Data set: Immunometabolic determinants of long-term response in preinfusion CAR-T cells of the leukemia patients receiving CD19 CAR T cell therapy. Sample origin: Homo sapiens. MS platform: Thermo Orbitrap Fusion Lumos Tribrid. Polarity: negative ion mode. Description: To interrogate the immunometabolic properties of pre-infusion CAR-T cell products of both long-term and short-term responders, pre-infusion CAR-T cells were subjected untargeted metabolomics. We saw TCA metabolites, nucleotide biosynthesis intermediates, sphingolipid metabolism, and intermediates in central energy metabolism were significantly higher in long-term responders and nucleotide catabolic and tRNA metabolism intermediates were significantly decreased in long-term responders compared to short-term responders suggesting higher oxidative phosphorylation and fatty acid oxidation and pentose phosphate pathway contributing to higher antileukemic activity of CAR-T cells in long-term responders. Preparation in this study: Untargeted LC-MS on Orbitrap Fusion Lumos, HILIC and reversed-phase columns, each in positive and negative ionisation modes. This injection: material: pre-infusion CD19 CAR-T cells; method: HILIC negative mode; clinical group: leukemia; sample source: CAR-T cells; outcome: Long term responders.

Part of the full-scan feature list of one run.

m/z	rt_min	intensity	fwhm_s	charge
142.051	8.68	4.1e4	101	-
215.959	8.68	3.0e4	32	-
94.981	8.68	3.4e5	6	-
267.072	8.68	8.3e4	7	-
201.026	8.68	6.5e4	29	-
273.891	8.68	5.0e4	18	-
193.036	8.68	4.7e4	6	-
314.979	8.68	4.6e4	27	-
231.978	8.68	4.1e4	30	-
147.012	8.68	3.3e4	9	-
234.976	8.69	2.2e5	26	-
72.993	8.69	1.7e5	6	-
236.971	8.69	8.8e4	22	-
111.020	8.70	3.0e5	22	-
250.031	8.70	2.0e5	3	-
363.975	8.70	5.4e4	2	-
451.025	8.70	5.3e4	3	-
228.049	8.71	1.6e5	3	-
315.081	8.71	9.8e4	2	-
259.986	8.71	7.7e4	3	-
341.992	8.71	6.1e4	2	-
191.068	8.71	3.8e4	3	-
156.005	8.71	3.1e4	64	-
123.022	8.71	3.0e4	54	-
202.058	8.72	3.1e5	7	-
287.986	8.72	2.3e5	2	-
328.058	8.72	2.0e5	4	-
115.004	8.72	1.8e5	23	-
466.999	8.72	1.5e5	3	-
202.475	8.72	1.2e5	7	-
99.009	8.72	1.0e5	65	-
253.050	8.72	7.5e4	3	-
315.005	8.72	7.4e4	2	-
299.958	8.72	6.4e4	3	-
132.030	8.72	5.6e4	9	-
120.971	8.72	5.1e4	3	-
488.981	8.72	5.0e4	3	-
330.902	8.72	4.1e4	3	-
204.051	8.72	3.0e4	4	-
114.028	8.73	2.4e5	3	-
113.021	8.73	2.0e5	11	-
312.891	8.73	1.4e5	2	-
456.846	8.73	1.3e5	3	-
85.030	8.73	1.1e5	19	-
175.947	8.73	1.1e5	18	-
138.980	8.73	9.5e4	9	-
421.006	8.73	9.4e4	3	-
265.929	8.73	8.4e4	3	-
298.931	8.73	6.9e4	2	-
426.036	8.73	6.7e4	5	-
554.823	8.73	6.5e4	2	-
311.168	8.73	3.2e4	55	-
256.949	8.73	3.1e4	4	-
445.017	8.74	3.2e5	3	-
564.976	8.74	4.0e4	2	-
201.683	8.75	1.7e5	4	-
202.099	8.75	1.7e5	6	-
96.966	8.75	1.3e5	3	-
256.910	8.75	9.8e4	16	-
78.955	8.75	7.5e4	2	-
556.787	8.75	4.1e4	14	-
79.957	8.75	4.0e4	5	-
218.933	8.75	3.9e4	17	-
728.797	8.75	3.6e4	6	-
352.890	8.75	3.5e4	10	-
444.033	8.75	2.9e4	10	-
394.846	8.76	2.5e5	15	-
78.962	8.76	2.0e5	3	-
194.955	8.76	1.7e5	5	-
296.895	8.76	1.6e5	13	-
255.913	8.76	1.6e5	16	-
202.102	8.76	1.6e5	3	-
176.943	8.76	1.5e5	16	-
202.052	8.76	1.2e5	4	-
632.782	8.76	7.8e4	6	-
159.965	8.76	7.7e4	11	-
315.880	8.76	6.6e4	16	-
89.814	8.76	6.5e4	5	-
202.038	8.76	6.4e4	6	-
232.902	8.76	6.3e4	16	-
259.022	8.76	5.4e4	5	-
211.000	8.76	4.5e4	50	-
195.993	8.76	4.4e4	3	-
266.967	8.76	4.4e4	6	-
202.122	8.76	4.3e4	3	-
116.983	8.76	4.1e4	31	-
454.813	8.76	4.1e4	5	-
330.953	8.76	3.8e4	16	-
436.828	8.77	3.4e5	10	-
178.940	8.77	2.2e5	9	-
404.054	8.77	1.9e5	5	1
534.805	8.77	1.8e5	11	-
298.858	8.77	1.5e5	7	-
272.089	8.77	1.0e5	6	-
178.291	8.77	7.7e4	4	-
237.902	8.77	7.3e4	13	-
376.836	8.77	6.1e4	12	-
256.918	8.77	5.9e4	16	-
238.900	8.77	4.5e4	15	-
448.816	8.77	3.7e4	10	-
312.860	8.77	3.3e4	10	-
474.904	8.77	3.1e4	5	-
196.895	8.78	3.1e5	9	-
610.800	8.78	3.0e5	6	-
210.962	8.78	1.5e5	9	-
202.049	8.78	1.1e5	5	-
488.877	8.78	9.1e4	4	-
652.757	8.78	7.4e4	5	-
398.886	8.78	5.2e4	7	-
418.883	8.78	4.6e4	7	-
432.856	8.78	4.3e4	10	-
561.735	8.78	3.8e4	8	-
279.949	8.78	3.7e4	5	-
132.946	8.78	3.7e4	15	-
586.855	8.78	3.4e4	4	-
126.031	8.78	3.0e4	28	-
326.989	8.79	1.8e5	6	-
294.928	8.79	1.3e5	7	-
88.988	8.79	9.8e4	19	-
97.974	8.79	6.4e4	9	-
376.927	8.79	6.3e4	8	-
201.987	8.79	5.0e4	18	-
214.996	8.79	4.8e4	16	-
202.128	8.79	3.5e4	7	-
572.790	8.79	3.1e4	7	-
260.939	8.80	6.5e4	9	-
186.965	8.80	4.2e4	11	-
428.847	8.80	3.7e4	6	-
143.046	8.80	3.2e4	24	-
197.895	8.80	4.5e4	11	-
202.026	8.80	4.3e4	2	-
330.880	8.80	3.9e4	16	-
437.828	8.80	3.1e4	7	-
510.859	8.81	1.9e5	10	-
194.938	8.81	1.6e5	7	-
474.813	8.81	1.4e5	11	-
608.837	8.81	7.4e4	9	-
177.940	8.81	5.5e4	6	-
202.115	8.81	4.8e4	9	-
526.825	8.81	3.5e4	10	-
96.965	8.83	1.5e5	5	-
96.962	8.83	9.4e4	3	-
78.956	8.83	8.4e4	8	-
195.034	8.83	3.3e4	3	-
444.820	8.84	1.7e5	16	-
446.820	8.84	9.8e4	11	-
316.910	8.84	4.8e4	15	-
312.942	8.85	2.3e5	15	1
241.012	8.85	1.7e5	5	-
100.004	8.85	1.5e5	109	-
316.967	8.85	1.1e5	12	-
338.989	8.85	5.2e4	3	-
118.041	8.85	3.3e4	61	-
152.035	8.85	3.0e4	112	-
273.038	8.86	2.0e5	5	-
112.999	8.88	2.7e5	4	-
202.055	8.88	2.5e5	2	-
201.682	8.88	1.5e5	2	-
91.030	8.88	1.4e5	7	-
300.049	8.88	1.3e5	6	-
348.843	8.88	5.0e4	15	-
175.025	8.89	1.7e5	5	-
212.971	8.89	4.3e4	5	-
157.014	8.89	3.4e4	6	-
191.010	8.90	1.0e5	15	-
131.035	8.90	7.9e4	5	-
398.026	8.90	3.0e4	7	-
374.847	8.91	1.1e5	9	1
251.989	8.91	5.7e4	6	-
294.881	8.91	5.7e4	4	-
392.858	8.91	4.1e4	4	-
416.828	8.91	3.7e4	7	-
395.846	8.91	3.3e4	15	-
279.015	8.91	3.2e4	9	-
152.960	8.91	3.0e4	6	-
252.924	8.92	3.4e5	9	-
434.864	8.92	3.1e5	12	-
73.030	8.92	2.9e5	8	-
114.028	8.92	2.4e5	6	1
119.017	8.92	2.2e5	6	-
296.869	8.92	2.0e5	16	-
356.862	8.92	1.9e5	11	-
532.841	8.92	1.7e5	16	-
276.895	8.92	1.7e5	10	-
98.025	8.92	1.6e5	35	-
181.038	8.92	1.5e5	10	-
420.022	8.92	1.5e5	5	-
318.877	8.92	1.3e5	13	-
312.891	8.92	1.2e5	8	-
630.819	8.92	7.5e4	15	-
230.007	8.92	7.5e4	4	-
454.839	8.92	7.3e4	15	-
338.916	8.92	7.2e4	15	-
156.936	8.92	6.7e4	17	-
202.038	8.92	6.4e4	6	-
118.023	8.92	6.1e4	7	-
258.950	8.92	5.5e4	10	-
212.981	8.92	5.5e4	4	-
89.814	8.92	5.4e4	8	-
235.913	8.92	5.1e4	5	-
